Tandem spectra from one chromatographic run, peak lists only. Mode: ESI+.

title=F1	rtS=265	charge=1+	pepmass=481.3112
m/z | Relative
----- | -----
99.0363 | 0.05
123.1313 | 0.07
137.0990 | 0.04
155.1846 | 0.06
157.0333 | 0.39
181.1845 | 0.18
195.1579 | 0.05
214.8875 | 0.08
305.2630 | 0.07
329.3075 | 0.08
351.3357 | 0.06
353.3706 | 0.10
367.2412 | 0.17
369.2701 | 0.96
371.3238 | 0.08
387.1870 | 0.99
393.3370 | 0.06
404.6714 | 0.10
405.2993 | 1.00
421.3568 | 0.12
423.2482 | 0.60
435.4402 | 0.04
436.4178 | 0.04
444.4551 | 0.05
449.4520 | 0.11
463.2828 | 0.71
464.3601 | 0.15
472.8190 | 0.88

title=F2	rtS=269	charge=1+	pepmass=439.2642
m/z | Relative
----- | -----
209.1105 | 0.08
231.2079 | 0.06
251.1278 | 0.11
267.1431 | 0.11
281.1359 | 0.14
307.1597 | 0.10
309.2205 | 0.08
321.1547 | 0.05
325.0525 | 0.12
326.9484 | 0.06
339.2161 | 0.08
351.2215 | 0.26
363.2515 | 0.14
365.2217 | 0.13
375.1293 | 0.16
379.2962 | 0.37
381.2087 | 0.44
383.2455 | 0.13
392.4520 | 0.06
394.7585 | 0.06
403.4181 | 0.10
404.2731 | 0.11
407.2659 | 0.41
409.3894 | 0.10
421.2152 | 1.00
422.2340 | 0.16
430.6900 | 0.24
434.0359 | 0.11

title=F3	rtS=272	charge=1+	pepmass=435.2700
m/z | Relative
----- | -----
95.0857 | 0.02
98.9840 | 1.00
99.0444 | 0.05
103.0389 | 0.04
122.0664 | 0.02
123.0415 | 0.05
125.1130 | 0.02
133.0861 | 0.06
137.0571 | 0.04
139.0725 | 0.03
148.1263 | 0.02
151.0723 | 0.03
153.8731 | 0.02
163.9225 | 0.02
181.0851 | 0.03
195.0985 | 0.03
197.0787 | 0.04
208.9515 | 0.05
210.9492 | 0.18
212.9471 | 0.06
255.1193 | 0.05
269.1320 | 0.03
271.1131 | 0.03
275.3311 | 0.02
298.9409 | 0.02
322.9204 | 0.03
329.1550 | 0.03
367.1115 | 0.02

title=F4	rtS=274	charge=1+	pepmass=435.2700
m/z | Relative
----- | -----
197.1637 | 0.13
211.0436 | 0.17
213.0654 | 0.08
229.1482 | 0.09
271.1423 | 0.13
287.1865 | 0.09
293.2369 | 0.08
294.1420 | 0.09
300.9286 | 0.13
320.9927 | 0.36
322.9423 | 0.82
324.0789 | 0.09
325.0791 | 0.26
329.2729 | 0.18
338.3145 | 0.11
341.2703 | 0.09
361.2382 | 0.19
373.3184 | 0.09
375.1769 | 0.18
377.1078 | 0.47
382.3817 | 0.36
399.4330 | 0.12
403.2997 | 0.28
405.1605 | 0.13
410.7114 | 0.08
417.3004 | 1.00
418.2308 | 0.24
426.5149 | 0.60

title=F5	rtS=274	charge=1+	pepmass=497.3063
m/z | Relative
----- | -----
151.0723 | 0.34
163.0723 | 0.33
165.0878 | 0.12
177.0877 | 0.02
195.0983 | 1.00
197.1139 | 0.03
207.0982 | 0.07
209.1138 | 0.05
223.1299 | 0.01
225.1087 | 0.02
227.1244 | 0.11
237.1091 | 0.01
239.1245 | 0.38
241.1399 | 0.05
253.1400 | 0.02
271.1506 | 0.16
283.1504 | 0.03
285.1663 | 0.01
315.1765 | 0.02
357.1635 | 0.01
401.1887 | 0.01
433.2158 | 0.02

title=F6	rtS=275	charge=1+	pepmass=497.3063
m/z | Relative
----- | -----
150.9890 | 0.01
163.0832 | 0.02
165.1182 | 0.01
195.0484 | 0.10
209.0673 | 0.02
227.0806 | 0.04
239.0978 | 0.09
240.9863 | 0.03
270.3212 | 0.01
271.1460 | 0.28
315.1671 | 0.13
365.2790 | 0.01
401.2004 | 0.02
421.2344 | 0.03
433.2414 | 0.09
437.2510 | 0.02
439.2036 | 0.03
465.2632 | 1.00
466.1879 | 0.02
479.3748 | 0.03
488.2275 | 0.11
488.9331 | 0.03
497.3091 | 0.23

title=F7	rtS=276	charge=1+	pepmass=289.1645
m/z | Relative
----- | -----
139.1387 | 0.07
140.1332 | 0.04
160.1229 | 0.04
171.1000 | 0.12
175.1168 | 0.04
183.1931 | 0.04
189.1511 | 0.04
193.1790 | 0.04
199.1542 | 0.06
204.1177 | 0.04
209.1839 | 0.04
213.1404 | 0.08
215.1797 | 0.07
229.1332 | 0.06
231.1693 | 0.04
233.2766 | 0.05
242.2442 | 0.08
243.2327 | 0.11
244.2157 | 0.06
247.2247 | 0.09
251.2464 | 0.10
253.1882 | 0.14
254.1808 | 0.20
257.1826 | 0.13
259.1551 | 0.06
261.2494 | 0.16
271.1371 | 1.00
272.1438 | 0.78

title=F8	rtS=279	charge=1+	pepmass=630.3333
m/z | Relative
----- | -----
155.0279 | 0.03
177.1640 | 0.02
221.1760 | 0.02
239.2114 | 0.02
243.1715 | 0.02
261.1998 | 0.04
265.1742 | 0.02
287.1041 | 0.03
305.1668 | 0.05
327.3495 | 0.02
331.1985 | 0.04
349.2772 | 0.07
371.3504 | 0.02
375.2664 | 0.03
393.2677 | 0.05
415.2973 | 0.02
419.3742 | 0.02
437.3629 | 0.10
463.2818 | 0.02
481.2845 | 0.08
503.4647 | 0.03
507.3668 | 0.02
525.3849 | 0.16
569.3671 | 0.04
595.4432 | 0.06
612.4683 | 0.05
613.4042 | 1.00
614.2838 | 0.02

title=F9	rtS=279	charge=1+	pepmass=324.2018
m/z | Relative
----- | -----
90.1136 | 0.13
123.1160 | 0.15
125.8329 | 0.14
140.1433 | 0.49
142.0810 | 0.12
165.0871 | 0.28
180.1038 | 0.14
216.0097 | 0.16
234.1703 | 0.13
235.1277 | 0.19
235.1651 | 0.18
248.7921 | 0.15
253.1761 | 0.89
254.1809 | 0.21
262.1782 | 0.27
264.1567 | 0.13
267.1234 | 0.13
290.2921 | 0.17
293.1339 | 0.32
301.9448 | 0.13
306.1693 | 1.00
306.2070 | 0.17
306.2531 | 0.65

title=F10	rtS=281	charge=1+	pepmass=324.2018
m/z | Relative
----- | -----
165.1778 | 0.05
179.1144 | 0.09
182.1620 | 0.06
193.2249 | 0.04
198.1655 | 0.04
209.1973 | 0.04
223.1721 | 0.05
235.1674 | 0.03
239.2784 | 0.04
248.1387 | 0.04
249.1408 | 0.04
253.2851 | 0.16
254.2197 | 0.09
261.1635 | 0.09
264.2104 | 0.07
266.2486 | 0.18
277.2157 | 0.09
278.3387 | 0.07
279.2267 | 0.06
282.2780 | 0.05
288.3186 | 0.09
292.1584 | 0.13
294.3415 | 0.04
305.3502 | 0.09
306.2148 | 1.00
307.3022 | 0.34
315.9411 | 0.06
316.6680 | 0.04

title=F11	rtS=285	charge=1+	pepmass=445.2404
m/z | Relative
----- | -----
122.9543 | 0.06
137.0399 | 0.09
140.1428 | 0.03
181.0538 | 0.32
183.0530 | 0.10
195.0874 | 0.71
197.0916 | 0.06
235.1524 | 0.04
237.1690 | 0.09
239.1875 | 0.13
253.1546 | 0.69
253.7836 | 0.04
255.1328 | 0.08
267.2043 | 0.06
295.1720 | 0.04
297.2563 | 0.06
311.2195 | 0.40
313.2112 | 0.43
325.3096 | 0.03
341.1807 | 0.04
353.3278 | 0.04
355.2475 | 0.03
371.2596 | 1.00
385.2941 | 0.10
413.2645 | 0.04
427.3394 | 0.07
428.3145 | 0.05
429.1917 | 0.57

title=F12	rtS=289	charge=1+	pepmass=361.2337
m/z | Relative
----- | -----
105.8758 | 0.07
106.8930 | 0.11
123.0413 | 0.70
125.0589 | 0.14
137.0570 | 0.58
139.0726 | 0.34
140.1430 | 0.10
151.0718 | 0.16
155.0675 | 0.67
169.0826 | 0.13
179.0679 | 0.08
179.1052 | 0.10
181.0835 | 0.14
183.0620 | 0.22
195.0971 | 0.25
197.0778 | 0.71
197.1139 | 0.09
211.0941 | 0.35
213.1091 | 0.43
229.1039 | 0.29
255.1192 | 1.00
269.1353 | 0.42
271.1115 | 0.26
287.1456 | 0.47
301.6825 | 0.08
322.6819 | 0.08
329.1562 | 0.19
347.0465 | 0.08

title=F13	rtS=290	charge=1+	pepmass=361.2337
m/z | Relative
----- | -----
122.9993 | 0.10
137.1344 | 0.12
139.0470 | 0.16
151.1377 | 0.13
155.0583 | 0.19
169.1224 | 0.14
195.1340 | 0.16
197.0274 | 0.43
211.1085 | 0.29
213.0427 | 0.44
229.1844 | 0.27
255.1448 | 0.64
269.1884 | 0.38
271.2044 | 0.26
273.2295 | 0.16
287.1409 | 0.69
298.1784 | 0.19
303.3194 | 0.14
315.3010 | 0.16
316.2047 | 0.20
319.2279 | 0.12
325.2848 | 0.21
326.1982 | 0.35
327.3034 | 0.14
329.1833 | 0.49
331.2104 | 0.11
343.1494 | 1.00
344.2750 | 0.62

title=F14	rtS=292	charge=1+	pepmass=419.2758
m/z | Relative
----- | -----
123.0718 | 0.15
127.0233 | 0.27
195.1144 | 0.19
197.0672 | 0.41
211.0922 | 0.30
213.1221 | 0.46
227.0730 | 0.27
253.2190 | 0.16
255.1894 | 0.63
269.0923 | 0.30
271.1667 | 0.80
275.1070 | 0.43
287.1853 | 0.50
293.2318 | 0.15
309.2986 | 0.12
313.3865 | 0.12
315.2047 | 0.18
325.2857 | 0.14
329.1856 | 0.21
343.2608 | 0.12
345.1835 | 0.89
359.3440 | 0.19
361.2850 | 0.20
385.2809 | 0.21
387.2358 | 0.98
389.3907 | 0.47
401.2172 | 1.00
402.3416 | 0.31

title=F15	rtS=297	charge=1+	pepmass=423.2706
m/z | Relative
----- | -----
123.1015 | 0.04
137.0602 | 0.06
157.0888 | 0.06
197.1029 | 0.04
213.1153 | 0.07
215.1187 | 0.10
251.1990 | 0.04
253.1616 | 0.05
255.2256 | 0.05
277.3316 | 0.04
279.1717 | 0.05
291.1180 | 0.04
293.2047 | 0.04
295.2802 | 0.06
309.2268 | 0.07
311.2648 | 0.04
321.1869 | 0.05
329.2604 | 0.22
335.2651 | 0.10
345.4277 | 0.06
347.2107 | 1.00
363.2492 | 0.13
365.2359 | 0.64
387.3571 | 0.07
391.1469 | 0.13
405.2699 | 0.47
406.3356 | 0.03
414.8723 | 0.14

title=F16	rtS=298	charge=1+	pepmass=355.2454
m/z | Relative
----- | -----
165.0880 | 0.38
195.0984 | 1.00
209.1140 | 0.04
241.1402 | 0.44
247.1660 | 0.04
265.1767 | 0.02
277.1766 | 0.08
285.1666 | 0.11
309.2028 | 0.04
323.2184 | 0.01
355.2445 | 0.19

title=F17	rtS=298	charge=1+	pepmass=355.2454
m/z | Relative
----- | -----
165.0678 | 0.05
195.0804 | 0.55
195.9331 | 0.01
209.0214 | 0.04
223.1985 | 0.01
237.2101 | 0.01
241.1267 | 1.00
241.8881 | 0.03
247.1373 | 0.02
265.1901 | 0.02
267.0817 | 0.02
277.1776 | 0.15
285.1150 | 0.82
285.9031 | 0.03
295.1816 | 0.02
297.1396 | 0.01
309.1968 | 0.05
319.1746 | 0.01
323.1873 | 0.07
337.1800 | 0.07
355.2407 | 0.10

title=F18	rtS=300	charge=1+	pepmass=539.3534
m/z | Relative
----- | -----
123.1102 | 0.16
137.0268 | 0.04
157.0949 | 0.06
181.0963 | 0.21
197.1669 | 0.03
215.0560 | 0.63
237.1751 | 0.03
239.1775 | 0.03
253.2271 | 0.03
273.1347 | 0.04
282.1174 | 0.04
283.1186 | 0.04
284.1004 | 0.03
393.3139 | 0.03
407.1630 | 0.03
409.1972 | 0.13
411.3633 | 0.06
427.2327 | 0.17
429.3453 | 0.03
444.6621 | 0.07
445.3054 | 0.58
463.2656 | 1.00
481.2770 | 0.32
506.1794 | 0.21
507.3845 | 0.06
521.3408 | 0.21
522.1636 | 0.77
530.3954 | 0.08

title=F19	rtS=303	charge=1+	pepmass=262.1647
m/z | Relative
----- | -----
106.8962 | 0.17
120.1018 | 0.16
123.0803 | 0.20
127.0749 | 0.23
149.0593 | 1.00
150.0625 | 0.65
151.0258 | 0.16
174.1358 | 0.19
177.0905 | 0.22
209.1072 | 0.16
221.1190 | 0.17
232.1317 | 0.20
234.1571 | 0.62
244.0986 | 0.18
244.1417 | 0.89

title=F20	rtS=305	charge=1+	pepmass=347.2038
m/z | Relative
----- | -----
197.1463 | 0.06
215.1344 | 0.06
219.2313 | 0.09
221.2349 | 0.05
233.2704 | 0.03
243.2570 | 0.06
247.2986 | 0.04
249.2225 | 0.04
251.2536 | 0.05
257.2076 | 0.04
270.2800 | 0.06
272.3397 | 0.04
273.2476 | 0.11
283.2343 | 0.06
284.2318 | 0.06
287.2497 | 0.10
289.2284 | 0.11
301.1960 | 0.09
302.3391 | 0.04
303.3182 | 0.05
304.3012 | 0.05
305.1917 | 0.11
311.3363 | 0.16
312.2751 | 0.06
315.2448 | 0.45
319.3201 | 0.09
329.1997 | 1.00
330.2334 | 0.25

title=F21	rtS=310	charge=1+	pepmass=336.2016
m/z | Relative
----- | -----
95.1153 | 0.03
97.0687 | 0.09
111.0478 | 0.04
113.0823 | 0.08
115.1512 | 0.05
123.0807 | 0.15
125.1142 | 0.04
127.1261 | 0.04
131.1108 | 0.04
153.1076 | 0.04
157.0775 | 0.05
230.0560 | 0.03
234.1109 | 0.04
245.2109 | 0.09
251.1380 | 0.06
255.1786 | 0.04
273.2903 | 0.04
276.2977 | 0.04
278.1712 | 0.09
290.2193 | 0.06
291.7744 | 0.08
294.3141 | 0.04
295.0351 | 0.05
301.1954 | 0.25
304.2023 | 0.18
318.2581 | 1.00
319.2633 | 0.47
327.7092 | 0.04

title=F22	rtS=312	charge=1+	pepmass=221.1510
m/z | Relative
----- | -----
102.1173 | 0.06
111.1361 | 0.02
113.0384 | 0.03
119.0899 | 0.02
121.1213 | 0.03
123.0958 | 0.09
125.1301 | 0.04
133.0950 | 0.05
137.1131 | 0.03
139.1410 | 0.01
147.0850 | 0.02
149.0031 | 0.06
151.0402 | 0.14
153.0807 | 0.02
159.1545 | 0.04
161.0936 | 0.33
161.9445 | 0.02
163.1206 | 0.13
165.1247 | 0.03
167.1148 | 0.01
175.1897 | 0.11
177.1118 | 0.08
179.1548 | 0.22
185.2052 | 0.03
189.0704 | 0.03
193.1127 | 0.13
203.0841 | 1.00
203.9265 | 0.08

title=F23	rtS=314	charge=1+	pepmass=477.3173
m/z | Relative
----- | -----
137.0997 | 0.15
195.2061 | 0.16
197.1467 | 0.14
211.1605 | 0.22
213.2570 | 0.17
237.1180 | 0.15
255.1619 | 0.51
269.2062 | 0.30
271.1693 | 0.66
285.2006 | 0.30
287.1873 | 0.14
295.2043 | 0.73
313.2247 | 0.18
327.2696 | 0.18
329.2248 | 0.53
345.3019 | 0.42
365.3226 | 0.14
383.4146 | 0.36
385.3561 | 0.24
389.3488 | 0.17
401.2726 | 0.46
403.3888 | 0.85
417.1243 | 0.15
419.3972 | 0.35
445.3736 | 0.85
459.4355 | 1.00
460.3844 | 0.59
468.7887 | 0.38

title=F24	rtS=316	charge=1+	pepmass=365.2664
m/z | Relative
----- | -----
99.1055 | 0.05
113.0851 | 0.05
118.9925 | 0.12
123.0533 | 0.09
127.0587 | 0.11
165.1279 | 0.05
179.0951 | 0.08
221.2660 | 0.05
225.1888 | 0.05
227.1035 | 0.05
237.1694 | 0.07
249.0929 | 0.07
251.2260 | 0.06
265.2843 | 0.05
277.1271 | 0.09
289.2258 | 0.11
291.1824 | 0.09
293.2726 | 0.07
301.2600 | 0.05
305.1542 | 0.20
307.1953 | 0.33
319.2676 | 0.10
329.2642 | 0.19
330.2610 | 0.08
333.1631 | 0.27
338.4135 | 0.11
347.1791 | 1.00
348.2550 | 0.27

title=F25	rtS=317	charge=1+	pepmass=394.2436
m/z | Relative
----- | -----
99.0369 | 0.07
107.1042 | 0.03
111.1378 | 0.05
113.0518 | 0.05
121.1540 | 0.03
123.0690 | 0.06
127.1588 | 0.03
136.9883 | 0.04
139.1030 | 0.02
141.1598 | 0.04
157.1365 | 0.04
209.1983 | 0.19
292.3395 | 0.03
294.2656 | 0.03
313.2487 | 0.03
331.2348 | 0.06
334.3126 | 0.05
335.3609 | 0.03
336.2571 | 0.05
343.1494 | 0.05
348.4260 | 0.04
349.2859 | 0.03
358.2795 | 0.04
359.1960 | 0.11
362.3103 | 0.06
364.4006 | 0.04
376.2591 | 0.48
377.2107 | 1.00

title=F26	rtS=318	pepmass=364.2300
m/z | Relative
----- | -----
95.0015 | 0.10
97.0224 | 0.17
99.1275 | 0.10
113.1165 | 0.34
115.0981 | 0.11
123.1311 | 0.27
137.0632 | 0.13
167.1764 | 0.08
169.2051 | 0.09
171.1532 | 0.09
227.1744 | 0.10
247.2168 | 0.08
248.1853 | 0.10
283.2523 | 0.11
290.2392 | 0.21
292.3094 | 0.08
293.2755 | 0.22
301.2321 | 0.19
304.3517 | 0.13
305.2099 | 0.09
306.2522 | 0.11
319.3369 | 0.11
322.1851 | 0.08
328.3928 | 0.09
329.2525 | 0.35
332.3170 | 0.29
346.3113 | 1.00
347.2521 | 0.73

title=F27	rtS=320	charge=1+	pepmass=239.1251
m/z | Relative
----- | -----
133.0789 | 0.01
139.0721 | 0.02
140.0857 | 0.01
161.1778 | 0.02
163.0644 | 1.00
177.1394 | 0.01
179.0869 | 0.05
181.1588 | 0.02
193.1041 | 0.02
197.1884 | 0.01
203.1002 | 0.05
207.0988 | 0.05
209.1053 | 0.22
211.1029 | 0.01
220.1524 | 0.01
221.1239 | 0.18

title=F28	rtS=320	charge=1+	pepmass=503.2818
m/z | Relative
----- | -----
123.0414 | 0.06
137.0569 | 0.08
139.0727 | 0.08
140.0806 | 0.07
151.0727 | 0.04
169.0833 | 0.03
179.1040 | 0.06
181.0832 | 0.22
183.0621 | 0.04
195.0987 | 0.49
197.1145 | 0.11
209.1143 | 0.04
235.1301 | 0.05
239.1249 | 0.22
251.1610 | 0.04
253.1407 | 0.57
255.1196 | 0.09
255.1563 | 0.04
297.1667 | 0.19
311.1823 | 0.58
313.1619 | 0.08
355.2082 | 0.09
369.2242 | 0.22
371.2045 | 0.22
383.2394 | 0.03
429.2449 | 0.41
443.2973 | 0.07
503.2808 | 1.00

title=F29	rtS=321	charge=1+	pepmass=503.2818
m/z | Relative
----- | -----
181.0230 | 0.15
195.0777 | 0.51
197.0503 | 0.07
235.0526 | 0.06
237.1076 | 0.05
239.0809 | 0.19
253.1136 | 0.72
255.0795 | 0.10
281.0652 | 0.10
293.1242 | 0.07
297.1117 | 0.16
307.1844 | 0.05
311.1595 | 0.77
313.1533 | 0.09
325.2205 | 0.05
355.2897 | 0.05
365.3035 | 0.12
369.2245 | 0.44
371.2145 | 0.41
383.2956 | 0.13
415.1779 | 0.06
425.2774 | 0.05
429.2443 | 1.00
443.3054 | 0.26
445.3325 | 0.06
471.3530 | 0.09
485.3326 | 0.13
486.2748 | 0.06

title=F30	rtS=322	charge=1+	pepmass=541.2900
m/z | Relative
----- | -----
151.0723 | 0.07
163.0723 | 0.63
165.0879 | 0.09
177.0879 | 0.07
195.0983 | 1.00
207.0983 | 0.17
209.1138 | 0.07
223.1294 | 0.03
225.1089 | 0.03
227.1245 | 0.01
237.1091 | 0.03
239.1245 | 0.66
241.1401 | 0.05
253.1400 | 0.05
269.1348 | 0.01
271.1508 | 0.15
283.1506 | 0.10
285.1667 | 0.03
313.1618 | 0.01
315.1768 | 0.05
433.2159 | 0.02
541.2944 | 0.12

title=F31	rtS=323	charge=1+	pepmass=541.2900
m/z | Relative
----- | -----
163.0410 | 0.03
195.1109 | 0.04
239.1330 | 0.11
241.1547 | 0.01
271.1954 | 0.09
283.2618 | 0.02
285.2542 | 0.02
315.2012 | 0.17
359.3586 | 0.02
409.2731 | 0.01
465.4551 | 0.02
477.2959 | 0.06
481.3198 | 0.02
483.4267 | 0.02
509.3426 | 1.00
510.1766 | 0.02
523.3605 | 0.04
524.3849 | 0.01

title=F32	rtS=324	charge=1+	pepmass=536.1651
m/z | Relative
----- | -----
123.0411 | 0.01
147.0651 | 0.04
149.0444 | 0.60
167.0549 | 0.18
181.0828 | 0.02
195.0977 | 0.01
221.0835 | 0.11
223.0628 | 0.08
225.0421 | 0.08
239.0942 | 0.06
255.1195 | 0.03
281.0503 | 0.58
283.0290 | 0.02
285.0094 | 0.01
299.0609 | 1.00
324.9866 | 0.01
326.9641 | 0.07
341.0166 | 0.08
344.9752 | 0.30
355.0694 | 0.03
359.0274 | 0.13
399.0044 | 0.01
415.0352 | 0.18

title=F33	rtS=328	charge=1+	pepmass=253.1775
m/z | Relative
----- | -----
109.1010 | 0.01
113.0596 | 0.04
121.1009 | 0.02
123.0802 | 0.03
125.0594 | 0.01
125.0959 | 0.02
135.0803 | 0.01
137.0958 | 0.02
139.0724 | 0.03
140.1067 | 0.02
149.1321 | 0.02
151.0723 | 1.00
151.1098 | 0.01
171.0985 | 0.03
175.1114 | 0.01
177.0902 | 0.01
177.1267 | 0.01
183.0983 | 0.75
189.1268 | 0.02
193.1216 | 0.02
195.1002 | 0.04
207.1372 | 0.01
217.1218 | 0.02
217.1579 | 0.02
221.1503 | 0.06
235.1321 | 0.05
235.1684 | 0.04
253.1768 | 0.30

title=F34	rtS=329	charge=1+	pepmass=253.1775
m/z | Relative
----- | -----
113.0612 | 0.02
123.0935 | 0.04
137.1156 | 0.01
139.1228 | 0.02
151.0694 | 0.09
153.1806 | 0.01
155.1572 | 0.01
165.1649 | 0.01
169.1492 | 0.01
175.1327 | 0.02
177.1275 | 0.02
179.2057 | 0.02
183.0879 | 1.00
189.1552 | 0.03
193.1620 | 0.06
195.1648 | 0.08
207.1817 | 0.05
209.2112 | 0.01
211.1695 | 0.02
217.2191 | 0.07
221.1546 | 0.22
225.1344 | 0.02
234.1796 | 0.02
235.1601 | 0.76

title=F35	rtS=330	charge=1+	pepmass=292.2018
m/z | Relative
----- | -----
113.0835 | 0.05
125.1455 | 0.05
131.1465 | 0.07
151.1649 | 0.04
170.0333 | 0.05
190.0498 | 0.04
209.1370 | 0.55
216.1339 | 0.04
217.9911 | 0.11
218.7459 | 0.08
220.1363 | 0.05
221.2259 | 0.44
222.2723 | 0.11
229.0593 | 0.05
232.1551 | 0.07
233.1854 | 0.10
234.2240 | 0.08
236.1117 | 0.05
246.1956 | 0.05
247.2442 | 0.04
248.2130 | 0.04
256.3147 | 0.10
257.2220 | 0.07
260.2213 | 0.10
264.3111 | 0.07
273.3175 | 0.08
274.1991 | 1.00
275.2223 | 0.43

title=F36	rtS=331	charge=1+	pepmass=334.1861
m/z | Relative
----- | -----
99.0836 | 0.09
101.0761 | 0.22
109.1118 | 0.12
111.0713 | 0.07
113.1120 | 0.19
115.1004 | 0.19
123.1305 | 0.10
125.1216 | 0.05
126.9766 | 0.10
131.0405 | 0.09
141.1008 | 0.12
143.0410 | 0.07
149.0548 | 0.17
155.1024 | 0.07
167.0394 | 0.16
169.1148 | 0.21
171.0724 | 0.31
183.1640 | 0.07
187.0804 | 0.09
204.2117 | 0.07
241.2550 | 0.09
259.3135 | 0.06
267.2155 | 0.10
289.2979 | 0.06
299.1917 | 0.21
302.2156 | 0.06
316.2529 | 0.82
317.1854 | 1.00

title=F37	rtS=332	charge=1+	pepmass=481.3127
m/z | Relative
----- | -----
123.0487 | 0.04
137.0579 | 0.02
157.0724 | 0.09
181.1824 | 0.03
197.1997 | 0.02
215.0790 | 0.06
237.2392 | 0.02
273.2952 | 0.03
291.2281 | 0.03
295.2025 | 0.02
331.2118 | 0.02
349.2627 | 0.02
367.2448 | 0.02
369.3260 | 0.05
371.3192 | 0.03
379.3196 | 0.04
387.2650 | 0.09
393.3106 | 0.03
403.8660 | 0.03
405.2871 | 1.00
407.3873 | 0.02
421.3191 | 0.09
422.5041 | 0.05
423.3434 | 0.65
449.2913 | 0.05
462.4298 | 0.02
463.3738 | 0.15
464.2798 | 0.02

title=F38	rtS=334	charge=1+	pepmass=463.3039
m/z | Relative
----- | -----
157.0416 | 0.06
197.1328 | 0.07
213.1118 | 0.07
255.1646 | 0.09
256.1434 | 0.10
269.2007 | 0.06
271.2185 | 0.06
295.2140 | 0.06
305.1504 | 0.10
331.2744 | 0.09
347.1786 | 0.06
359.2887 | 0.10
369.2878 | 0.17
373.2979 | 0.06
375.3436 | 0.07
387.2104 | 0.38
388.3032 | 0.10
400.3298 | 0.05
403.2697 | 0.20
405.2840 | 0.52
427.4136 | 0.13
428.3182 | 0.09
431.2174 | 0.46
433.3000 | 0.22
445.3040 | 0.77
446.1754 | 1.00
454.0992 | 0.06
454.8575 | 0.07

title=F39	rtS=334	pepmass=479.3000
m/z | Relative
----- | -----
97.0652 | 0.91
97.1012 | 0.75
101.0592 | 0.55
105.0946 | 0.37
106.8863 | 0.45
109.1008 | 1.00
111.1169 | 0.58
113.0595 | 0.80
115.0753 | 0.59
123.0810 | 0.82
123.1163 | 0.51
127.0774 | 0.46
139.0716 | 0.56
140.1433 | 0.65
151.0734 | 0.59
151.1475 | 0.38
155.1063 | 0.52
179.0785 | 0.39
183.0992 | 0.49
195.0992 | 0.60
213.2482 | 0.37
233.1533 | 0.44
247.1324 | 0.40
253.1775 | 0.44
265.1769 | 0.77
322.8978 | 0.47
326.9370 | 0.41
402.0622 | 0.39

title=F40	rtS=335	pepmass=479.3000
m/z | Relative
----- | -----
155.0985 | 0.08
195.1781 | 0.08
253.2481 | 0.10
265.2705 | 0.06
271.2061 | 0.10
309.2508 | 0.06
331.3640 | 0.06
349.2985 | 0.07
379.2682 | 0.07
381.6893 | 0.06
385.2440 | 0.32
401.6794 | 0.07
403.3378 | 0.45
405.3509 | 0.08
415.4594 | 0.06
416.3773 | 0.06
419.3322 | 0.16
420.7228 | 0.17
421.4165 | 0.53
434.3870 | 0.08
443.3519 | 0.13
444.3852 | 0.17
447.3045 | 0.31
448.2585 | 0.07
460.4282 | 0.19
461.3480 | 1.00
462.2843 | 0.33
470.7057 | 0.15

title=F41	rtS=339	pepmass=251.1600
m/z | Relative
----- | -----
113.1214 | 0.03
119.0636 | 0.03
123.0669 | 0.24
129.0450 | 0.03
137.1364 | 0.02
139.1293 | 0.03
149.0688 | 0.07
151.1055 | 0.44
163.1482 | 0.03
167.0578 | 0.06
173.1051 | 0.03
175.1548 | 0.06
177.2093 | 0.04
179.0988 | 0.03
181.1046 | 0.05
187.1578 | 0.08
191.1632 | 0.14
193.1412 | 0.10
195.1308 | 0.05
205.2169 | 0.15
207.2198 | 0.04
209.1640 | 0.13
215.1488 | 0.14
219.1113 | 0.03
221.1516 | 0.16
223.1609 | 0.08
233.1693 | 1.00
234.1323 | 0.04

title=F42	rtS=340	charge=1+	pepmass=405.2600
m/z | Relative
----- | -----
215.2232 | 0.06
233.1848 | 0.05
251.1913 | 0.06
273.1958 | 0.06
275.1032 | 0.08
285.1721 | 0.05
289.1821 | 0.07
292.2046 | 0.21
301.1767 | 0.06
317.2395 | 0.05
329.1762 | 0.11
331.2496 | 0.13
341.2198 | 0.06
342.2167 | 0.08
345.1694 | 0.17
346.2870 | 0.06
347.3103 | 0.22
359.1161 | 0.24
360.1624 | 0.71
361.2843 | 0.08
363.2249 | 0.07
369.0910 | 0.23
370.2414 | 0.12
373.2056 | 0.41
377.2266 | 0.06
386.0193 | 0.07
387.2444 | 1.00
388.2278 | 0.55

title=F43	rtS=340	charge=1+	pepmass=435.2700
m/z | Relative
----- | -----
97.0639 | 0.03
98.9840 | 0.96
102.1276 | 0.45
113.0596 | 0.03
123.0796 | 0.04
139.0723 | 0.12
140.1432 | 0.04
143.1175 | 1.00
151.0722 | 0.20
153.0890 | 0.03
155.0696 | 0.05
155.1174 | 0.14
163.0720 | 0.05
183.0985 | 0.08
195.0987 | 0.09
209.1503 | 0.12
210.9492 | 0.09
212.9479 | 0.03
221.1502 | 0.76
233.1500 | 0.75
264.1584 | 0.03
265.1767 | 0.05
276.1564 | 0.04
281.1837 | 0.05
292.2025 | 0.02
293.1821 | 0.20
347.2158 | 0.03
372.2245 | 0.03

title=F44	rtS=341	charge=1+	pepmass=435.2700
m/z | Relative
----- | -----
102.1307 | 0.13
143.1278 | 0.18
221.1167 | 0.21
233.1108 | 0.09
253.1262 | 0.33
265.1155 | 0.52
281.1569 | 0.77
293.1739 | 0.54
321.0271 | 0.22
322.9612 | 0.45
324.9836 | 0.19
333.1447 | 0.07
359.3899 | 0.10
361.2640 | 0.07
363.3432 | 0.08
365.3049 | 0.24
371.2773 | 0.35
375.2265 | 0.22
377.2430 | 0.32
389.3097 | 0.08
390.4797 | 0.16
391.3466 | 0.09
399.3017 | 0.09
400.3607 | 0.09
403.2615 | 1.00
405.3547 | 0.13
417.2788 | 0.79
418.3790 | 0.19

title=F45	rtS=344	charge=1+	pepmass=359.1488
m/z | Relative
----- | -----
81.0610 | 0.01
91.0446 | 0.14
97.0177 | 0.07
105.0262 | 0.03
109.0120 | 0.03
123.0225 | 0.02
126.9688 | 0.19
129.0206 | 0.02
144.9648 | 0.14
189.0436 | 0.02
195.0609 | 0.02
201.1407 | 0.03
213.1124 | 0.01
219.0482 | 0.07
231.0379 | 0.10
233.0709 | 0.02
237.0311 | 0.02
249.0389 | 0.33
251.0685 | 1.00
267.0668 | 0.54
270.1815 | 0.04
271.1785 | 0.01
283.1201 | 0.07
323.1770 | 0.01
324.2277 | 0.01
327.2558 | 0.02
341.1333 | 0.46
342.1550 | 0.03

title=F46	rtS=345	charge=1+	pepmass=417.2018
m/z | Relative
----- | -----
123.1318 | 0.07
197.1674 | 0.07
211.1103 | 0.11
213.1042 | 0.10
255.1329 | 0.16
269.1942 | 0.08
285.2381 | 0.06
315.1354 | 0.49
329.2601 | 0.35
341.4030 | 0.12
343.2591 | 0.12
347.2431 | 0.10
353.3392 | 0.12
354.3086 | 0.06
357.2581 | 0.09
358.2609 | 0.06
359.2993 | 0.17
370.3337 | 0.07
371.3470 | 0.08
372.2834 | 0.07
381.2750 | 0.20
382.3092 | 0.13
384.3121 | 0.08
385.1795 | 0.38
398.2599 | 0.24
399.2811 | 1.00
400.3481 | 0.33
408.8648 | 0.07

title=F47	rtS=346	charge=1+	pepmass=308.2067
m/z | Relative
----- | -----
156.1715 | 0.03
164.1677 | 0.08
168.1292 | 0.06
177.1050 | 0.04
178.1956 | 0.03
178.9692 | 0.04
180.1101 | 0.05
192.2054 | 0.03
202.2023 | 0.04
224.1736 | 0.03
230.1735 | 0.03
233.1190 | 0.03
234.0656 | 0.03
236.2111 | 0.02
237.2452 | 0.03
244.2435 | 0.02
248.2674 | 0.05
249.2270 | 0.03
250.1640 | 0.06
262.2048 | 0.05
266.2119 | 0.03
272.2540 | 0.11
273.1682 | 0.05
276.2697 | 0.11
278.1652 | 0.03
280.2636 | 0.04
290.1840 | 1.00
291.1516 | 0.27

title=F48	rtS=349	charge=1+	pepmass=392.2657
m/z | Relative
----- | -----
99.1054 | 0.10
111.1264 | 0.08
113.0756 | 0.29
115.0808 | 0.10
123.1223 | 0.15
139.1835 | 0.09
149.0923 | 0.25
149.9766 | 0.13
157.0222 | 0.08
167.1024 | 0.09
279.0531 | 0.21
280.2604 | 0.32
289.2646 | 0.14
290.2408 | 0.19
292.3608 | 0.08
307.2576 | 0.11
329.3170 | 0.25
332.2755 | 0.07
334.2415 | 0.16
341.2611 | 0.12
347.2997 | 0.09
356.3198 | 0.09
357.3361 | 0.30
360.2357 | 0.19
373.4153 | 0.28
374.3275 | 1.00
375.2531 | 0.98
383.4586 | 0.08

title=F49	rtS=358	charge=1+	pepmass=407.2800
m/z | Relative
----- | -----
88.0720 | 0.37
123.0708 | 0.06
251.0649 | 0.04
277.2573 | 0.08
291.3644 | 0.05
293.1924 | 0.10
303.1635 | 0.06
304.1529 | 1.00
305.2150 | 0.79
307.3284 | 0.05
319.3284 | 0.04
320.2834 | 0.13
323.1597 | 0.05
333.1696 | 0.06
334.2176 | 0.21
347.2229 | 0.29
348.2745 | 0.07
349.2777 | 0.17
361.3342 | 0.09
362.2866 | 0.08
365.1265 | 0.05
371.2727 | 0.13
372.2944 | 0.18
375.2586 | 0.21
379.2708 | 0.04
388.3055 | 0.13
389.2216 | 0.82
390.2273 | 0.33

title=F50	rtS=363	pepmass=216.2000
m/z | Relative
----- | -----
163.1479 | 0.08
170.1290 | 0.02
181.1434 | 0.39
188.1411 | 0.04
189.1494 | 0.02
198.1741 | 1.00
199.1396 | 0.70
201.1742 | 0.03

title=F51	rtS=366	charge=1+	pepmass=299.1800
m/z | Relative
----- | -----
138.1786 | 0.07
140.1541 | 0.04
167.1738 | 0.17
169.2202 | 0.04
181.1282 | 0.06
183.0532 | 0.09
185.1952 | 0.03
193.2032 | 0.03
197.2126 | 0.08
198.0757 | 0.29
199.0322 | 0.04
209.2034 | 0.05
211.2400 | 0.09
225.1523 | 0.15
235.2066 | 0.06
239.1741 | 0.09
240.1034 | 0.03
241.2104 | 0.06
243.1783 | 0.07
253.2095 | 0.29
255.1344 | 0.03
257.1836 | 0.04
263.1909 | 0.22
267.2425 | 0.22
269.2724 | 0.03
271.1982 | 0.04
281.1769 | 1.00
282.1754 | 0.06

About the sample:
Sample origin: Homo sapiens
Acquired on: LTQ Orbitrap Velos
Treatment: mock infection (control)
Method: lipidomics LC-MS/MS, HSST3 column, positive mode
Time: 12 h
Material: primary lung fibroblasts
Project: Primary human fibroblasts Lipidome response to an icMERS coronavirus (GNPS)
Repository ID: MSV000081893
